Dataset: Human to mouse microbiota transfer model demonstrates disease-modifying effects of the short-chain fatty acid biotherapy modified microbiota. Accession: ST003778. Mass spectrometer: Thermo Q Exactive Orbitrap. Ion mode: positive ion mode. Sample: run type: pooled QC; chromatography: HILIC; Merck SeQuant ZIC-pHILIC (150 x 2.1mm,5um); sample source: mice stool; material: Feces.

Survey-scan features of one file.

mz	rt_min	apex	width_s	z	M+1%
288.108	11.01	1.8e7	30	1	12
139.119	11.03	1.3e7	15	-	-
399.176	11.03	6.1e6	23	-	-
132.102	11.04	7.6e7	16	1	7
258.109	11.04	9.6e6	26	1	13
375.192	11.04	6.5e6	16	1	25
161.093	11.08	4.0e7	15	1	7
236.092	11.09	6.9e6	20	1	17
173.093	11.12	1.3e7	15	1	8
303.155	11.12	1.2e7	17	1	13
118.086	11.18	1.8e8	20	1	6
139.051	11.18	2.4e7	19	1	9
204.033	11.18	7.5e6	17	-	-
289.140	11.20	1.4e8	17	1	13
311.122	11.20	2.2e7	18	1	16
184.072	11.20	8.6e6	26	-	-
224.078	11.21	2.6e7	16	-	-
185.068	11.23	5.9e6	14	-	-
219.135	11.24	2.0e7	14	-	-
144.102	11.24	6.3e6	17	-	-
184.065	11.29	1.1e8	15	-	-
154.050	11.29	2.1e7	14	1	9
260.113	11.29	1.0e7	26	-	-
128.071	11.29	7.6e6	32	-	-
374.157	11.29	6.1e6	51	-	-
160.061	11.30	1.4e7	19	1	7
216.099	11.35	6.6e6	26	-	-
150.059	11.36	8.9e7	15	1	5
133.032	11.36	1.6e7	14	-	-
156.073	11.36	6.3e6	15	-	-
170.082	11.38	3.3e7	16	1	9
302.136	11.41	1.7e7	31	1	16
174.113	11.43	2.3e7	16	1	9
157.061	11.44	4.7e7	15	1	7
236.150	11.47	1.2e7	15	1	11
327.167	11.49	1.8e7	38	1	15
111.044	11.49	6.3e6	21	-	-
180.077	11.50	6.6e6	15	1	9
283.129	11.50	6.4e6	20	-	-
174.077	11.53	8.5e6	16	-	-
187.108	11.56	1.9e7	21	1	9
188.092	11.58	2.6e7	35	-	-
186.113	11.59	1.4e7	17	1	10
205.098	11.61	1.8e7	17	-	-
204.135	11.61	1.6e7	17	-	-
218.129	11.61	1.0e7	16	-	-
258.182	11.62	4.3e7	14	1	14
290.124	11.62	1.1e7	21	-	-
188.071	11.62	8.5e6	16	-	-
189.124	11.64	1.9e8	14	1	8
345.178	11.64	2.0e7	16	1	16
204.087	11.64	1.9e7	21	-	-
130.050	11.64	1.1e7	14	1	7
148.097	11.64	6.5e6	30	-	-
162.113	11.65	3.4e7	15	1	9
261.145	11.65	1.0e7	27	-	-
198.077	11.67	2.0e7	16	1	9
222.098	11.67	1.0e7	20	-	-
229.069	11.67	6.3e6	17	-	-
206.103	11.69	8.1e6	40	-	-
189.076	11.69	7.2e6	25	-	-
310.151	11.73	6.6e6	30	1	16
224.113	11.75	8.5e6	49	1	10
184.061	11.78	5.8e7	35	1	9
200.104	11.78	1.4e7	26	-	-
260.125	11.78	8.0e6	40	-	-
259.141	11.79	8.8e6	15	1	8
276.156	11.81	3.7e7	17	1	12
341.207	11.82	1.0e7	15	1	22
331.162	11.82	7.9e6	20	-	-
244.093	11.85	1.8e7	16	1	10
160.097	11.87	1.6e7	17	1	8
112.051	11.87	9.1e6	16	-	-
264.109	11.87	6.3e6	36	-	-
184.072	11.91	6.2e6	27	-	-
216.087	11.93	1.5e7	19	1	11
281.150	11.93	1.3e7	16	1	15
198.088	11.96	6.9e6	16	-	-
288.204	11.98	7.0e6	31	-	-
230.103	12.02	1.1e7	17	1	11
242.103	12.04	1.7e7	19	1	11
104.071	12.04	9.4e6	14	-	-
211.072	12.04	7.2e6	16	-	-
330.154	12.05	8.2e6	47	-	-
175.108	12.07	9.1e6	15	-	-
260.197	12.11	5.9e6	29	-	-
318.130	12.13	1.3e7	25	-	-
303.119	12.16	1.7e7	25	1	14
172.109	12.16	9.8e6	15	1	10
239.140	12.17	1.6e7	15	1	15
278.124	12.19	1.4e7	27	-	-
130.087	12.20	6.4e7	15	1	7
342.140	12.20	7.4e6	35	-	-
246.109	12.25	7.9e6	22	1	12
296.099	12.26	2.3e7	23	1	14
335.161	12.26	1.3e7	15	1	19
406.102	12.26	1.1e7	56	-	-
200.093	12.26	8.8e6	15	1	10
289.153	12.31	7.1e6	17	1	14
371.194	12.32	6.0e6	17	1	17
118.086	12.35	9.7e7	15	1	6
241.130	12.35	6.7e6	15	-	-
124.100	12.38	1.1e7	15	-	-
162.077	12.38	6.4e6	24	-	-
409.182	12.38	6.0e6	15	1	15
274.093	12.43	7.9e7	47	1	13
314.085	12.43	1.6e7	63	-	-
202.072	12.43	9.0e6	18	1	11
232.130	12.45	1.1e7	15	1	10
152.057	12.46	7.1e6	17	-	-
189.124	12.48	3.2e7	15	-	-
218.114	12.49	2.3e7	19	1	9
240.123	12.49	6.8e6	16	-	-
258.134	12.51	6.3e6	17	-	-
230.114	12.52	9.2e7	17	1	9
190.108	12.52	3.4e7	33	1	11
182.093	12.52	2.4e7	22	1	10
146.118	12.52	2.3e7	14	1	9
202.083	12.54	1.3e7	17	1	9
270.097	12.55	1.3e7	44	-	-
407.166	12.57	9.2e6	15	1	19
294.119	12.61	7.9e6	29	-	-
116.062	12.61	7.5e6	4	-	-
116.071	12.64	1.1e9	16	1	5
361.172	12.64	4.4e7	28	1	17
122.085	12.64	3.0e7	16	-	-
231.134	12.64	9.5e6	11	-	-
196.097	12.64	9.4e6	13	1	10
229.155	12.67	3.2e7	15	1	14
332.076	12.69	1.3e7	15	1	13
286.128	12.69	1.1e7	18	1	13
116.064	12.69	8.6e6	6	-	-
170.093	12.70	2.1e7	16	1	8
254.103	12.70	2.1e7	43	1	17
116.059	12.70	9.7e6	12	-	-
178.108	12.70	7.7e6	15	-	-
273.145	12.70	7.7e6	18	1	15
116.082	12.70	6.0e6	9	-	-
116.078	12.72	6.2e6	18	-	-
275.124	12.76	7.6e6	74	-	-
156.077	12.78	8.3e6	15	-	-
180.087	12.78	6.0e6	16	-	-
256.082	12.79	1.1e8	15	1	13
190.144	12.79	1.9e7	14	1	12
158.093	12.79	1.6e7	15	1	7
220.118	12.79	1.4e7	33	-	-
160.097	12.79	1.1e7	41	1	9
272.113	12.82	2.3e7	16	1	9
124.039	12.82	2.2e7	15	-	-
288.203	12.82	1.0e7	22	-	-
198.088	12.82	8.0e6	20	1	10
174.077	12.85	2.6e7	22	1	10
164.092	12.87	3.1e7	16	1	8
260.197	12.87	7.5e6	18	1	17
264.108	12.90	1.8e7	25	1	11
199.083	12.93	1.1e7	17	-	-
192.087	12.93	7.9e6	24	-	-
328.115	12.94	1.1e7	15	1	14
160.120	12.94	9.3e6	8	-	-
290.136	12.96	9.3e6	38	-	-
160.134	12.97	1.1e9	13	1	8
284.125	12.97	8.2e6	23	-	-
206.103	12.97	7.7e6	43	-	-
162.113	12.99	7.9e7	14	1	9
165.055	12.99	1.1e7	17	-	-
146.118	13.00	2.6e8	13	1	8
305.135	13.00	2.1e7	44	1	16
364.199	13.00	9.2e6	17	1	17
160.123	13.00	8.1e6	12	-	-
323.064	13.00	8.0e6	15	1	15
134.081	13.02	2.1e7	15	-	-
205.082	13.02	1.2e7	49	1	10
308.135	13.02	8.0e6	33	-	-
160.112	13.02	6.1e6	11	-	-
182.082	13.03	8.4e7	17	1	10
282.120	13.03	5.9e6	25	-	-
146.082	13.05	2.3e7	18	1	7
136.076	13.05	7.8e6	16	-	-
276.120	13.11	4.4e7	25	-	-
247.129	13.11	5.9e6	55	-	-
281.150	13.14	6.1e6	15	-	-
230.114	13.17	8.5e6	18	-	-
314.110	13.17	7.7e6	19	1	14
220.082	13.17	6.8e6	16	-	-
357.179	13.17	6.0e6	21	-	-
287.124	13.19	6.1e6	30	-	-
166.054	13.20	1.7e7	18	1	7
320.146	13.23	1.3e7	40	1	17
175.108	13.25	1.4e7	21	1	9
258.109	13.29	9.1e6	24	-	-
203.140	13.31	9.1e6	16	1	10
176.092	13.32	8.2e7	18	1	7
315.155	13.34	1.1e7	18	1	16
246.109	13.35	8.5e6	18	1	11
246.182	13.35	5.9e6	17	1	14
262.141	13.38	9.0e6	16	1	12
248.113	13.38	8.7e6	44	-	-
259.129	13.45	1.6e7	39	-	-
240.087	13.46	5.2e7	14	1	12
260.125	13.48	2.8e7	37	1	12
